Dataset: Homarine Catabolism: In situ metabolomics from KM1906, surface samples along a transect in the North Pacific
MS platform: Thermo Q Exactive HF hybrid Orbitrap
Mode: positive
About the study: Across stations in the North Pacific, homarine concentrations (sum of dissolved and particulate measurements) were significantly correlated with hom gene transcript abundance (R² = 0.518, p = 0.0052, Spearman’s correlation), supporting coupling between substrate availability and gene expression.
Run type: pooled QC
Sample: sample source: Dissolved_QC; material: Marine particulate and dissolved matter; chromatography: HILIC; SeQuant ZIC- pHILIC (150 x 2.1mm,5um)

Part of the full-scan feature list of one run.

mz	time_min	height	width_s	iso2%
108.056	20.73	1.6e4	21	-
183.975	20.73	1.6e4	35	-
124.041	20.74	2.2e4	37	-
110.060	20.74	2.0e4	99	-
421.873	20.74	1.5e4	25	-
294.973	20.76	2.3e4	17	-
198.944	20.76	1.5e4	22	-
170.154	20.76	1.5e4	9	-
143.011	20.77	1.7e4	65	-
156.077	20.77	1.7e4	36	-
213.281	20.81	1.5e4	35	-
298.903	20.82	2.5e4	10	-
239.932	20.84	2.4e4	22	-
185.117	20.84	1.5e4	12	-
302.882	20.85	1.9e4	120	-
334.090	20.85	1.6e4	5	-
140.959	20.88	6.3e4	227	-
221.017	20.88	1.5e4	90	-
202.109	20.88	1.5e4	9	-
174.113	20.90	2.0e4	94	-
479.863	20.90	1.5e4	8	-
246.923	20.90	1.5e4	33	-
299.943	20.92	1.5e4	25	-
230.140	20.92	1.5e4	9	-
67.042	20.93	1.6e4	44	-
157.123	20.93	1.5e4	11	-
74.061	20.95	8.9e4	286	-
356.280	20.95	1.5e4	49	-
122.097	20.96	1.9e4	80	-
335.979	20.96	1.7e4	43	-
260.881	20.96	1.6e4	35	-
338.870	20.96	1.5e4	8	-
77.039	20.98	3.4e4	24	-
315.921	20.98	3.2e4	179	-
314.887	20.98	2.1e4	143	-
236.898	20.98	1.9e4	126	-
123.081	20.98	1.5e4	28	-
380.859	20.99	1.9e4	105	-
179.011	20.99	1.8e4	198	-
238.898	21.01	1.6e4	56	-
71.050	21.01	1.5e4	86	-
453.881	21.09	1.7e4	80	-
398.914	21.09	1.5e4	12	-
412.889	21.09	1.5e4	13	-
289.249	21.12	1.8e4	35	-
294.973	21.12	1.6e4	6	-
93.045	21.13	1.6e4	10	-
249.185	21.15	1.5e4	26	-
414.837	21.17	2.5e4	25	-
128.093	21.17	1.6e4	9	-
185.941	21.18	1.7e4	22	-
230.175	21.18	1.6e4	84	-
84.058	21.18	1.5e4	26	-
300.943	21.18	1.5e4	16	-
358.842	21.20	2.3e4	21	-
436.819	21.20	2.2e4	21	-
181.939	21.21	5.7e4	21	-
514.797	21.21	1.5e4	15	-
336.860	21.23	3.9e4	21	-
222.966	21.23	3.1e4	20	-
259.916	21.23	3.0e4	22	-
124.042	21.23	2.1e4	20	-
183.940	21.23	1.9e4	22	-
67.042	21.23	1.7e4	48	-
280.864	21.23	1.5e4	29	-
338.860	21.23	1.5e4	32	-
340.268	21.28	1.8e4	54	-
77.039	21.29	3.3e4	10	-
93.070	21.29	1.5e4	28	-
238.898	21.31	1.8e4	50	-
522.825	21.32	1.6e4	18	-
178.123	21.32	1.6e4	42	-
60.058	21.32	1.5e4	7	-
165.068	21.32	1.5e4	47	-
136.076	21.34	1.5e4	14	-
182.165	21.35	1.5e4	8	-
322.868	21.37	1.9e4	66	-
153.127	21.37	1.5e4	25	-
438.843	21.40	3.0e4	39	-
202.144	21.40	1.7e4	78	-
179.011	21.40	1.5e4	27	-
193.002	21.43	1.5e4	9	-
136.950	21.45	7.4e4	196	-
185.154	21.45	1.7e4	22	-
479.862	21.45	1.5e4	15	-
124.040	21.46	1.7e4	23	-
86.097	21.46	1.7e4	17	-
346.883	21.48	1.7e4	16	-
261.144	21.48	1.7e4	76	-
227.543	21.48	1.6e4	27	-
137.057	21.50	2.1e4	12	-
195.088	21.50	1.6e4	75	-
105.034	21.50	1.6e4	79	-
536.864	21.51	2.3e4	100	-
213.078	21.51	1.5e4	21	-
279.903	21.51	1.5e4	13	-
209.154	21.53	1.5e4	34	-
124.042	21.57	2.1e4	20	-
260.880	21.57	2.0e4	24	-
97.051	21.57	1.7e4	25	-
107.967	21.57	1.6e4	32	-
108.045	21.57	1.5e4	21	-
227.546	21.59	1.6e4	7	-
125.091	21.59	1.5e4	32	-
102.034	21.61	1.6e4	8	-
136.076	21.62	1.6e4	21	-
169.086	21.64	1.6e4	11	-
506.853	21.65	2.0e4	70	-
273.960	21.67	1.5e4	30	-
109.065	21.68	1.8e4	233	-
185.154	21.68	1.6e4	21	-
178.903	21.68	1.5e4	35	-
77.039	21.70	3.8e4	27	-
440.876	21.70	1.9e4	28	-
123.081	21.70	1.6e4	33	-
355.369	21.70	1.5e4	13	-
496.872	21.75	1.7e4	42	-
492.324	21.75	1.5e4	6	-
93.070	21.76	1.6e4	13	-
166.065	21.78	1.4e4	12	-
120.024	21.79	2.4e4	29	-
522.824	21.79	1.8e4	7	-
157.086	21.79	1.6e4	7	-
126.053	21.79	1.5e4	12	-
180.940	21.81	2.2e4	199	-
239.128	21.81	1.7e4	176	-
151.097	21.81	1.5e4	13	-
428.875	21.82	1.5e4	7	-
398.872	21.82	1.5e4	12	-
228.910	21.86	2.1e4	22	-
124.041	21.87	1.7e4	7	-
462.821	21.89	2.2e4	12	-
554.866	21.89	1.6e4	16	-
140.972	21.90	1.5e4	13	-
204.913	21.92	2.5e4	7	-
183.102	21.92	1.7e4	133	-
